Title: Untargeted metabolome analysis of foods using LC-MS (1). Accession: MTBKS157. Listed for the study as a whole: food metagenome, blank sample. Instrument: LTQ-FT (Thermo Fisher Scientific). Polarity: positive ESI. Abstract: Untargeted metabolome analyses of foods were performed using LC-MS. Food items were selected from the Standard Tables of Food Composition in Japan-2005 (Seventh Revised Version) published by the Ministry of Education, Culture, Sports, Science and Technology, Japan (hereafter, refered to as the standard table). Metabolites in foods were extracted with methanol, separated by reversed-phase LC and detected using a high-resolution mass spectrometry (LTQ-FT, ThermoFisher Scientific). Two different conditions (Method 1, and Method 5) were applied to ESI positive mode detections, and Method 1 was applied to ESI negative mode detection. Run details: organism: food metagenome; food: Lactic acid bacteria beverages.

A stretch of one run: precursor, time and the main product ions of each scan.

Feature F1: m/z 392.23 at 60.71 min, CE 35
Product m/z: 148.965,150.079,151.085,167.142,212.781,280.121,325.175,341.402,343.066,374.225
Abund: 100,33,47,28,30,52,39,27,60,62

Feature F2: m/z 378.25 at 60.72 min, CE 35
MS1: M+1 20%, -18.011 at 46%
Product m/z: 145.069,161.043,287.945,289.105,328.943,336.745,342.915,347.121,360.314,361.087
Abund: 23,13,17,18,19,15,60,13,100,49

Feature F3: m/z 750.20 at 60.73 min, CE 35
Product m/z: 345.909,519.927,523.751,533.179,600.699,691.368,706.932,716.870,727.980,732.054
Abund: 27,19,100,23,45,18,42,35,39,49

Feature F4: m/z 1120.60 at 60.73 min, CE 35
Product m/z: 854.122
Abund: 100

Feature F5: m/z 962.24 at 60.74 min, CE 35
Product m/z: 362.875,595.356,800.475
Abund: 53,100,95

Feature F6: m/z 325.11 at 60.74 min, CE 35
Product m/z: 212.203,268.149,269.217,289.018,307.221
Abund: 3,100,33,3,7

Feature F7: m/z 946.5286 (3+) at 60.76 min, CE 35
Product m/z: 907.746,1304.052,1304.678,1887.174,1928.139,1937.637,1960.668,1964.403,1994.696,1997.600
Abund: 100,38,30,95,24,40,89,86,61,29

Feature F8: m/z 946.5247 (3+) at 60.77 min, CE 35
Product m/z: 907.464,956.652,1304.097,1873.752,1934.406,1947.933,1962.641,1975.182,1976.044,1984.762
Abund: 8,6,4,4,21,3,21,10,10,100

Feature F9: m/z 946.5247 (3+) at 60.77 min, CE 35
Product m/z: 907.983,1199.694,1304.853,1901.996,1922.575,1966.788,1969.061,1982.125,1993.577,1998.425
Abund: 92,52,54,67,67,25,56,17,100,83

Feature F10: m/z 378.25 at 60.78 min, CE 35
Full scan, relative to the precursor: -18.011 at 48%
Product m/z: 121.046,144.987,191.237,192.960,207.017,216.938,237.024,329.132,342.729,361.281
Abund: 66,52,83,100,45,55,43,67,70,99

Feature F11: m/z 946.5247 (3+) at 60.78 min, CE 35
Product m/z: 1861.473,1866.505,1884.617,1924.697,1937.839,1975.387,1980.565,1991.759,1992.580,1998.395
Abund: 27,75,52,91,100,27,62,34,84,68

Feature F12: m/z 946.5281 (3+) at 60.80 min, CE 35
Product m/z: 1881.162,1916.932,1936.621,1944.577,1964.833,1966.175,1977.536,1981.080,1997.861,1998.865
Abund: 100,42,45,90,70,37,51,78,48,37

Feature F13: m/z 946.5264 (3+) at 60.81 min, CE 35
Product m/z: 1918.961,1932.729,1965.544,1970.233,1985.923,1987.536,1989.753,1991.239,1994.949,1995.937
Abund: 25,41,30,26,27,100,88,100,24,41

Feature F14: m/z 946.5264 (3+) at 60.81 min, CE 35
Product m/z: 1914.907,1931.768,1948.065,1952.393,1965.083,1966.329,1983.334,1990.916,1992.519,1996.263
Abund: 26,63,32,29,86,24,32,100,16,18

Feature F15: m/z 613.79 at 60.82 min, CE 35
Product m/z: 226.251,357.421,549.276,568.386,578.149,582.656,595.529,596.394,597.074,604.676
Abund: 18,25,18,15,25,17,100,20,15,30

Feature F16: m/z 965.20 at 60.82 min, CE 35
Product m/z: 624.556,717.143,742.623,757.893,785.519,925.759,926.689,934.810,946.717,951.450
Abund: 9,16,10,9,9,100,15,9,21,9

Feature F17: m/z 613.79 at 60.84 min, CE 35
Product m/z: 214.089,339.196,395.073,455.115,480.105,499.937,553.494,569.210,576.986,582.294
Abund: 58,93,62,56,57,56,50,62,51,100

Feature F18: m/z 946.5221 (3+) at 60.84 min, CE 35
Product m/z: 1883.463,1948.657,1968.429,1970.476,1971.529,1974.333,1983.820,1984.932,1986.108,1996.180
Abund: 12,21,24,18,13,11,53,100,9,66

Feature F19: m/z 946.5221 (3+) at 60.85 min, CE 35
Product m/z: 907.633,1887.356,1907.892,1926.126,1946.154,1964.704,1991.265,1992.766,1997.753,1999.309
Abund: 23,42,33,17,34,36,17,20,68,100

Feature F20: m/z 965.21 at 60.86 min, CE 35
Product m/z: 633.117,670.382,672.601,732.266,882.652,907.018,908.438,916.402,925.707,946.771
Abund: 83,44,62,30,43,61,34,100,43,30

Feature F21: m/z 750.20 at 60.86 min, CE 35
Product m/z: 501.117,507.040,580.932,624.109,705.276,707.944,709.365,732.047,733.254
Abund: 83,56,20,51,100,94,96,90,98

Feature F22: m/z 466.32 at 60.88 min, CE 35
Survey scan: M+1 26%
Product m/z: 279.256,292.228,394.254,410.144,412.354,429.732,430.443,448.272
Abund: 4,2,7,3,15,9,40,100

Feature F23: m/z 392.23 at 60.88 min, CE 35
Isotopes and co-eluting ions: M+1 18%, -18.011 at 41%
Product m/z: 149.056,161.175,237.081,260.829,280.051,338.986,343.038,346.750,356.987,375.127
Abund: 53,32,30,32,62,30,100,31,75,47

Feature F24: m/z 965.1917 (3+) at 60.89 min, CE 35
Product m/z: 925.707,1805.718,1849.846,1909.650,1964.487,1973.581,1976.219,1982.268,1993.879,1994.922
Abund: 25,19,23,18,12,100,46,42,15,59

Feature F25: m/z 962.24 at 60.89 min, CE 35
Product m/z: 472.183,748.593,848.488,868.444,888.618,913.927
Abund: 24,7,30,100,21,12

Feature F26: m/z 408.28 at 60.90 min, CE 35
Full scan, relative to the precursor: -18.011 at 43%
Product m/z: 174.955,243.205,296.065,311.746,322.851,359.003,385.088,388.057,391.390,398.766
Abund: 11,12,17,5,21,17,8,12,100,33

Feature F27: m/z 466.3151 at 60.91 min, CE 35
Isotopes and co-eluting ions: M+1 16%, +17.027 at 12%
Product m/z: 337.225,373.244,412.391,430.224,448.175,455.308
Abund: 2,3,13,76,100,2

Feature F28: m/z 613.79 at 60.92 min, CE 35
Product m/z: 401.391,510.768,538.205,572.780,577.067,578.558,586.676,595.174,596.040,605.745
Abund: 100,56,47,44,40,89,52,87,72,42

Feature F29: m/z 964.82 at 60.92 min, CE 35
Product m/z: 623.429,672.639,755.762,756.873,844.582,872.508,911.167,916.005,925.544,935.976
Abund: 14,13,30,29,11,45,82,20,100,14

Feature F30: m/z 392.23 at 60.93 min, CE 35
Product m/z: 148.919,149.914,167.042,260.948,273.178,279.013,279.931,343.160,357.030,374.220
Abund: 100,29,29,16,15,22,62,34,21,68

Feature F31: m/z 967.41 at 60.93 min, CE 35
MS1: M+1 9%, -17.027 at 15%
Product m/z: 508.602,626.397,726.250,757.703,930.477,937.721,942.964,944.018
Abund: 73,50,100,33,31,21,83,100

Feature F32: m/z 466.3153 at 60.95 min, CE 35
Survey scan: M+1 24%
Product m/z: 355.394,373.180,412.344,430.260,448.157
Abund: 3,6,16,87,100

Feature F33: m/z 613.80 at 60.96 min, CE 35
Product m/z: 324.196,360.932,380.886,514.609,566.015,567.653,568.621,577.304,595.162,596.358
Abund: 40,75,40,43,53,54,53,49,78,100

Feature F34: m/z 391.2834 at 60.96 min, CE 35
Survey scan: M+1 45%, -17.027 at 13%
Product m/z: 149.044,150.178,166.890,279.073,280.077,325.068,343.344,356.819,374.160,374.997
Abund: 32,15,15,29,42,17,25,21,100,26

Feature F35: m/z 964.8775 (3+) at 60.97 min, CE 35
Product m/z: 1786.536,1864.214,1923.917,1940.865,1973.240,1975.391,1981.205,1987.784,1994.761,1999.756
Abund: 44,23,18,32,100,43,33,26,27,20

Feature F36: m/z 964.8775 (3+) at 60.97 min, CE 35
Product m/z: 925.902,1877.774,1909.822,1920.282,1968.616,1976.270,1979.904,1981.861,1989.958,1998.882
Abund: 34,40,64,43,50,84,24,55,100,40

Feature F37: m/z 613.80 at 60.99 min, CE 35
Product m/z: 176.974,369.307,437.420,454.228,473.479,509.600,595.542,601.533,604.459,605.610
Abund: 27,45,32,46,34,34,34,88,63,100

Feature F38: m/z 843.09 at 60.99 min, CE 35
Product m/z: 396.012,401.241,695.376,712.077,723.474,821.276,824.942
Abund: 9,9,20,13,39,100,76

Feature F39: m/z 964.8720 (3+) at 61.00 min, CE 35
Product m/z: 926.161,1898.255,1904.503,1960.093,1973.688,1981.580,1984.452,1989.871,1995.522,1997.549
Abund: 36,55,30,19,37,100,23,14,16,13

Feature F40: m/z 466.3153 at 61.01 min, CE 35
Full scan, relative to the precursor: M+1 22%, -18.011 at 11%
Product m/z: 295.344,315.006,374.223,377.213,413.454,414.318,426.004,431.380,449.174,450.200
Abund: 4,3,5,2,14,4,3,67,100,5

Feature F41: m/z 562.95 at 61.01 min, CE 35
Product m/z: 425.375,456.795,461.271,496.992,501.372,502.834,517.212,526.173,526.881,545.112
Abund: 26,25,33,34,26,32,65,26,33,100

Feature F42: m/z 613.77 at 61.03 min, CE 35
Product m/z: 173.001,213.036,323.135,400.303,498.900,553.472,558.448,578.025,594.867
Abund: 42,52,41,100,74,56,27,95,33

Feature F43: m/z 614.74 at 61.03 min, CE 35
Product m/z: 238.233,350.171,393.308,471.394,489.285,523.552,529.065,543.006,583.929,587.456
Abund: 49,66,93,100,57,66,66,56,90,51

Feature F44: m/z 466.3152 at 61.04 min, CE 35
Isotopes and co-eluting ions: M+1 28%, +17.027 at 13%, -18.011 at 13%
Product m/z: 309.075,335.412,347.139,374.286,413.304,418.862,431.274,447.210,449.198,457.707
Abund: 3,2,2,3,19,2,77,4,100,3

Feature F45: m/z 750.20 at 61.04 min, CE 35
Product m/z: 272.019,471.040,631.815,634.789,644.367,690.712,702.663,714.430,732.184,733.117
Abund: 63,22,44,21,84,49,47,37,100,31

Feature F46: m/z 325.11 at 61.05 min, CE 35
Product m/z: 205.033,213.198,263.117,265.247,268.142,269.213,282.828,288.958,290.341,307.217
Abund: 3,3,5,3,100,92,4,11,4,34

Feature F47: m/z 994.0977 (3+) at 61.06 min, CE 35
Product m/z: 1904.646,1959.838,1960.809,1965.472,1973.233,1974.563,1977.359,1985.788,1996.137,1999.539
Abund: 36,45,40,60,31,43,100,31,98,70

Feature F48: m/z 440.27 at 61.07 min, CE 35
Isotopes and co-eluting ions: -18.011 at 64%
Product m/z: 161.123,283.239,365.753,386.875,396.055,399.389,405.206,422.055,423.033,428.375
Abund: 29,23,19,47,14,21,29,100,19,60

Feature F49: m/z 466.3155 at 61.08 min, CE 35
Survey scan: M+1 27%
Product m/z: 140.082,347.292,356.187,369.095,372.950,377.816,413.438,421.319,431.329,449.234
Abund: 3,4,8,5,7,6,27,7,100,98

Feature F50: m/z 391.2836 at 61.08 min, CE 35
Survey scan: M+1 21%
Product m/z: 123.159,149.047,150.178,266.105,278.792,279.898,325.358,342.820,351.317,374.144
Abund: 45,74,50,47,52,55,42,47,61,100

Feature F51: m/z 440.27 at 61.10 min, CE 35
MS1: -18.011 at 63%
Product m/z: 161.200,211.211,339.338,353.058,358.880,387.134,404.425,416.963,422.209,423.386
Abund: 58,28,18,65,32,21,52,18,100,43

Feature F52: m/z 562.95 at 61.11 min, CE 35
Product m/z: 267.265,341.258,392.219,442.403,508.952,517.042,517.689,527.279,537.848,544.742
Abund: 29,23,26,43,40,40,27,40,31,100

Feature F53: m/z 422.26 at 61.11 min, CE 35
Product m/z: 132.902,249.305,265.312,279.167,288.338,373.042,386.973,391.117,403.785,405.030
Abund: 18,15,30,17,45,18,100,46,39,79

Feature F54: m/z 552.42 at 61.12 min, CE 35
Product m/z: 368.717,393.754,458.766,467.395,471.302,479.720,517.036,534.518,535.291,545.072
Abund: 65,42,48,34,45,32,36,73,85,100

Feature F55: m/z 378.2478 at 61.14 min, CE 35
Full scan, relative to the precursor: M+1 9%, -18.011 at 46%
Product m/z: 182.992,187.067,207.249,262.959,288.959,329.165,342.298,343.105,360.125,361.170
Abund: 11,17,13,11,16,14,30,40,68,100

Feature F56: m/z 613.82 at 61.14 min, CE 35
Product m/z: 369.829,433.251,441.241,492.920,522.732,537.814,541.409,553.128,576.834,577.649
Abund: 83,68,36,68,57,41,72,38,100,100

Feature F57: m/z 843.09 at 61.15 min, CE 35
Product m/z: 396.440,752.467,781.717,806.056
Abund: 100,67,33,77

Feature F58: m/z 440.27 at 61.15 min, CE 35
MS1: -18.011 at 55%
Product m/z: 280.106,313.293,351.709,360.169,381.382,387.050,403.932,405.143,422.232,423.362
Abund: 26,69,32,28,63,87,17,29,100,39

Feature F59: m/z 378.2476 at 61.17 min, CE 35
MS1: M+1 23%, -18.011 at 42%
Product m/z: 189.041,214.971,222.943,267.193,301.070,337.056,343.326,347.015,360.399,361.085
Abund: 48,26,45,22,26,17,44,18,100,84

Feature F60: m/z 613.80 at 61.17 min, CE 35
Product m/z: 339.124,423.162,471.322,473.496,523.215,526.655,539.285,577.995,595.272,596.081
Abund: 44,30,34,100,49,36,32,37,26,84

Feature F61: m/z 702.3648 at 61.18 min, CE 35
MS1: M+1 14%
Product m/z: 319.326,361.158,505.466,522.884,528.281,604.405,629.315,630.124,649.167,684.246
Abund: 62,35,47,34,26,37,51,51,26,100

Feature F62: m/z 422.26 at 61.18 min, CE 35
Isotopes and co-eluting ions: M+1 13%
Product m/z: 299.150,319.159,337.306,351.372,355.220,386.837,391.165,392.273,404.155,405.152
Abund: 36,32,68,32,36,100,79,33,92,36

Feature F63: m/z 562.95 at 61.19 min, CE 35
Product m/z: 330.281,367.237,391.358,448.960,495.393,521.618,526.872,543.983,545.213,552.177
Abund: 23,22,33,42,42,29,21,100,77,53

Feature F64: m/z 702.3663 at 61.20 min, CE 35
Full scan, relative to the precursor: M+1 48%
Product m/z: 255.184,312.234,319.365,367.058,500.144,523.124,594.218,657.869,667.264,692.296
Abund: 10,21,46,17,11,38,100,20,14,77

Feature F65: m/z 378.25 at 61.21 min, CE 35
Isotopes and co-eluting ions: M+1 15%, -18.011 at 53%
Product m/z: 123.001,138.909,193.105,205.143,288.271,289.097,311.161,343.115,360.187,361.124
Abund: 22,23,29,26,26,38,24,60,100,81

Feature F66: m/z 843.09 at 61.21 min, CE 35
Product m/z: 261.211,539.880
Abund: 77,100

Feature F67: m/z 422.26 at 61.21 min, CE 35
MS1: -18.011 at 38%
Product m/z: 283.183,334.314,337.365,341.086,355.295,369.306,386.821,391.069,404.326,405.373
Abund: 32,42,100,38,48,60,25,35,44,38

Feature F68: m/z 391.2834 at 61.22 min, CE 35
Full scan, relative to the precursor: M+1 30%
Product m/z: 137.161,148.931,244.934,279.019,280.028,291.098,308.356,324.890,361.380,375.415
Abund: 15,83,16,12,42,18,12,100,16,18

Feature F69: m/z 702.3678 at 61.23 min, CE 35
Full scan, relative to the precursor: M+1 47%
Product m/z: 301.174,319.288,427.427,486.991,509.477,532.635,623.955,633.256,643.814
Abund: 7,100,15,19,30,16,28,6,64

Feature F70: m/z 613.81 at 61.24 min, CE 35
Product m/z: 381.331,389.102,433.099,469.037,508.116,537.496,566.858,568.441,595.673,596.595
Abund: 31,43,34,20,34,40,45,30,100,25

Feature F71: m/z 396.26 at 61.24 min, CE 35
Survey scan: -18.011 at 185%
Product m/z: 146.055,161.063,175.024,190.944,204.116,241.259,348.101,352.369,378.101,379.272
Abund: 11,11,11,29,9,11,9,13,100,54

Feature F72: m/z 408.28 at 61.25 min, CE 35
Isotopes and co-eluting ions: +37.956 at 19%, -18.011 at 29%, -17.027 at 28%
Product m/z: 165.209,309.259,318.277,337.239,341.252,347.228,373.183,375.459,390.312,391.278
Abund: 20,27,20,18,56,14,32,16,96,100

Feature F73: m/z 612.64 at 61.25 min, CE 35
Product m/z: 235.755,298.367,330.025,469.432,500.049,516.125,576.658,585.702,594.624,602.970
Abund: 13,10,10,55,23,18,14,11,100,18

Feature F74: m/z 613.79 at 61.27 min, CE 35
Product m/z: 429.412,512.310,525.998,542.104,553.981,555.423,574.485,596.684
Abund: 15,37,33,26,20,24,53,100

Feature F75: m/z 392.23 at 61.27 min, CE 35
Product m/z: 149.029,166.900,273.104,280.077,325.397,338.864,343.118,356.931,374.053,375.107
Abund: 100,30,26,46,23,22,44,41,59,30

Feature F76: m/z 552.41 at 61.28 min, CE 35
Product m/z: 423.018,438.127,490.474,505.977,516.284,522.644,532.413,534.066,535.412,537.064
Abund: 26,28,26,26,26,23,25,100,25,45

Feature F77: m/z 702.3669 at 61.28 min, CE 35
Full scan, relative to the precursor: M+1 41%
Product m/z: 318.994,320.325,531.258,594.929,609.404,655.027,656.803,667.972,685.268,694.501
Abund: 60,64,44,46,60,47,53,100,65,60

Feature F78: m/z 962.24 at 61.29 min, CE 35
Product m/z: 461.407,470.288,610.180,857.623,900.101,901.531,906.812,916.660,922.835,945.004
Abund: 35,28,61,22,39,29,23,13,49,100

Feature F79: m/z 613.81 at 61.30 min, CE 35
Product m/z: 264.997,337.369,350.153,450.520,495.267,576.224,595.342,596.073,596.676,597.729
Abund: 71,46,61,74,41,58,70,100,42,72

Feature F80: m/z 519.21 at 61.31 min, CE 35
Product m/z: 221.892,313.383,333.298,384.739,428.214,428.823,455.539,484.054,501.253,510.340
Abund: 12,16,14,14,42,43,26,45,100,10

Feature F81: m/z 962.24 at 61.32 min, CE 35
Product m/z: 650.261,670.625,753.237,820.801,872.026,876.354,901.862,944.612,947.469,948.739
Abund: 18,16,41,26,96,26,69,27,100,27

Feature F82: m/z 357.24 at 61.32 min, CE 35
Product m/z: 243.061,256.990,269.126,283.155,308.226,315.211,316.011,321.337,326.096,339.302
Abund: 2,2,3,2,3,3,2,11,4,100

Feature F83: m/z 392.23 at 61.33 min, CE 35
Product m/z: 137.110,148.915,149.978,261.324,280.014,342.740,357.167,361.097,374.103,375.082
Abund: 29,47,33,49,60,31,38,41,100,26

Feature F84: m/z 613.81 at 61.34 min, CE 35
Product m/z: 177.008,412.328,421.080,431.174,433.029,476.961,509.347,559.390,568.795,601.139
Abund: 100,54,56,84,71,58,86,50,50,81

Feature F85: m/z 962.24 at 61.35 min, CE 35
Product m/z: 441.334,587.638,609.051,638.247,766.063,830.668,862.394,925.898,933.729
Abund: 32,46,27,34,46,15,100,80,58

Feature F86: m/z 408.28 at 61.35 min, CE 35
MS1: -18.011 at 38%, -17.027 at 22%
Product m/z: 183.186,323.281,327.049,337.416,354.791,358.978,373.026,377.049,390.280,391.178
Abund: 11,14,16,16,21,12,13,15,73,100

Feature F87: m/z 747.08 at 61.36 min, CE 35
Product m/z: 419.975,549.387,563.480,577.263,599.103,679.597,693.167,701.639,708.836,718.908
Abund: 100,55,14,23,21,13,31,40,28,32

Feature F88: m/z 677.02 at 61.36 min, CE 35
Product m/z: 286.145,545.835,551.176,574.711,603.416,617.740,618.447,630.721,644.518,660.518
Abund: 54,86,61,100,43,74,50,61,58,56

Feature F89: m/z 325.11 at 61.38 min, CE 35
Product m/z: 212.114,268.190,269.277,288.879,307.262
Abund: 4,100,25,3,6

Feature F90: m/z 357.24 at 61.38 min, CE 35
Product m/z: 263.221,266.948,321.294,339.256,340.064
Abund: 3,4,7,100,3

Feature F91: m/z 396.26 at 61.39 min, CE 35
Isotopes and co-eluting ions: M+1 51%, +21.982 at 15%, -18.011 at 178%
Product m/z: 167.127,240.124,253.166,309.117,335.233,336.300,337.118,351.299,378.353,379.378
Abund: 33,16,23,17,43,16,18,16,100,15

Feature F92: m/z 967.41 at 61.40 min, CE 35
Product m/z: 278.470,379.332
Abund: 100,82

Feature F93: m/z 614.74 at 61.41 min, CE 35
Product m/z: 268.971,279.238,440.992,443.174,529.411,535.379,565.143,567.027,596.159,597.425
Abund: 28,26,35,30,35,44,41,46,100,36

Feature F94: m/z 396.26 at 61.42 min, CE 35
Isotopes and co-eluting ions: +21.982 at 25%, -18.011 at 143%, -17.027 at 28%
Product m/z: 128.977,167.136,253.209,254.268,311.172,336.322,346.975,361.268,378.223,379.303
Abund: 9,24,25,7,6,14,8,8,100,34

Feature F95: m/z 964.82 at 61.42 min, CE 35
Product m/z: 350.075,813.994,822.352,824.639,900.011,906.939,919.672,923.235,946.981,950.418
Abund: 46,71,26,66,41,52,26,37,32,100

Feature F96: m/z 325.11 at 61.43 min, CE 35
Product m/z: 212.051,247.153,264.973,268.138,269.221,288.802,307.198
Abund: 4,2,2,100,53,8,21

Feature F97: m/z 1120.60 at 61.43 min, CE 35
Product m/z: 386.066,806.600,864.126
Abund: 100,81,41

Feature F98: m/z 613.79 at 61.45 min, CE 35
Product m/z: 349.016,365.296,493.598,552.751,567.614,578.487,586.192,592.638,595.503,596.738
Abund: 72,86,100,45,45,52,48,48,99,81

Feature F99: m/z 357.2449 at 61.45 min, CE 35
Product m/z: 245.136,259.198,263.249,285.154,295.366,299.259,316.015,321.255,339.265
Abund: 3,2,4,2,3,2,3,10,100

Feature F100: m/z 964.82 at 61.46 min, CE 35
Product m/z: 586.072,870.950,927.875
Abund: 10,100,9

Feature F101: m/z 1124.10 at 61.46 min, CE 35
Product m/z: 365.803,616.420,667.982,991.124,992.087,994.998,1114.619
Abund: 36,100,60,29,65,46,68

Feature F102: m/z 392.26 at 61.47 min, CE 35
Product m/z: 148.948,149.963,166.902,252.277,261.947,280.139,356.858,360.792,373.708,375.306
Abund: 100,68,20,20,25,18,52,35,32,19

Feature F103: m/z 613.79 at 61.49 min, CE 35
Product m/z: 252.163,281.212,296.216,415.381,424.834,429.246,496.487,576.871,582.583,595.415
Abund: 26,31,22,22,30,40,24,61,42,100

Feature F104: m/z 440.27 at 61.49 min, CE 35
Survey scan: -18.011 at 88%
Product m/z: 183.196,259.099,277.059,353.304,357.093,369.391,396.238,405.187,421.789,431.118
Abund: 30,38,33,43,41,62,45,100,97,70

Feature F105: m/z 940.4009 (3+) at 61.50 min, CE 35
Product m/z: 886.438,1805.304,1957.778,1964.230,1980.924,1984.946,1988.325,1993.663,1994.604,1996.019
Abund: 7,7,7,12,100,7,11,8,25,15

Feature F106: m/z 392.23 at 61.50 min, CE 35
Product m/z: 148.975,233.038,280.089,302.116,343.118,357.089,360.966,364.220,374.215,374.817
Abund: 100,22,52,38,37,53,18,17,24,34

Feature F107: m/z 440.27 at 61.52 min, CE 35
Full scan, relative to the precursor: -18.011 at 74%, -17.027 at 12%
Product m/z: 187.180,236.962,289.151,360.096,394.379,405.228,419.276,422.069,428.012,430.942
Abund: 19,13,14,41,13,18,31,100,20,43

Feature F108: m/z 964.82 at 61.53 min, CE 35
Product m/z: 564.039,645.487,743.539,960.312
Abund: 35,15,100,31

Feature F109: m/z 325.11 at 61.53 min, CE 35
Product m/z: 162.950,235.281,268.119,269.228,278.921,281.349,288.991,307.276
Abund: 3,3,100,64,3,4,10,21

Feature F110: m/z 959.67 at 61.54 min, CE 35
Product m/z: 749.503,750.189,870.563,901.761,904.966,920.482,941.086
Abund: 12,25,52,100,26,21,24

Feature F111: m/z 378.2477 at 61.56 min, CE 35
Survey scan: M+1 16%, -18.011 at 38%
Product m/z: 141.093,150.990,171.109,213.007,329.123,343.207,347.076,360.252,361.099,369.860
Abund: 27,12,16,21,28,27,16,100,42,16

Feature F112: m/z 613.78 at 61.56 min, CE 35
Product m/z: 291.260,410.835,517.088,530.160,550.447,559.607,577.369,578.358,595.248,596.340
Abund: 100,36,85,68,43,95,38,70,68,64

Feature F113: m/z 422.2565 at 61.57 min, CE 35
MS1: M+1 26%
Product m/z: 155.105,225.193,291.122,331.713,332.320,351.229,386.442,390.314,404.372,415.492
Abund: 46,56,44,100,80,55,96,40,73,55

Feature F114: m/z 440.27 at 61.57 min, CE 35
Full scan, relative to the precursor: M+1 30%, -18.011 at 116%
Product m/z: 211.185,223.249,250.898,310.913,379.773,396.212,398.394,399.132,422.241,423.329
Abund: 25,31,24,45,26,25,24,26,100,34

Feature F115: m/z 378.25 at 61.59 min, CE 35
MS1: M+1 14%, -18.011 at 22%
Product m/z: 151.117,161.033,288.978,314.928,329.132,342.265,342.925,359.681,360.373,361.308
Abund: 24,24,41,26,28,54,71,24,100,42

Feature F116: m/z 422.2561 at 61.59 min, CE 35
Product m/z: 337.361,351.201,359.202,369.375,373.132,387.103,391.171,393.079,404.020,405.146
Abund: 79,50,38,35,35,49,87,27,100,82

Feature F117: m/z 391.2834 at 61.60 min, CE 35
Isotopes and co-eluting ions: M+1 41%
Product m/z: 149.138,150.116,154.975,166.883,191.087,216.216,279.001,314.183,343.330,361.004
Abund: 100,47,23,41,12,16,66,12,21,30

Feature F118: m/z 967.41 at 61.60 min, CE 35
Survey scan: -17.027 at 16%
Product m/z: 542.919,792.861,937.925,939.648,947.074,949.370
Abund: 37,44,100,22,21,32
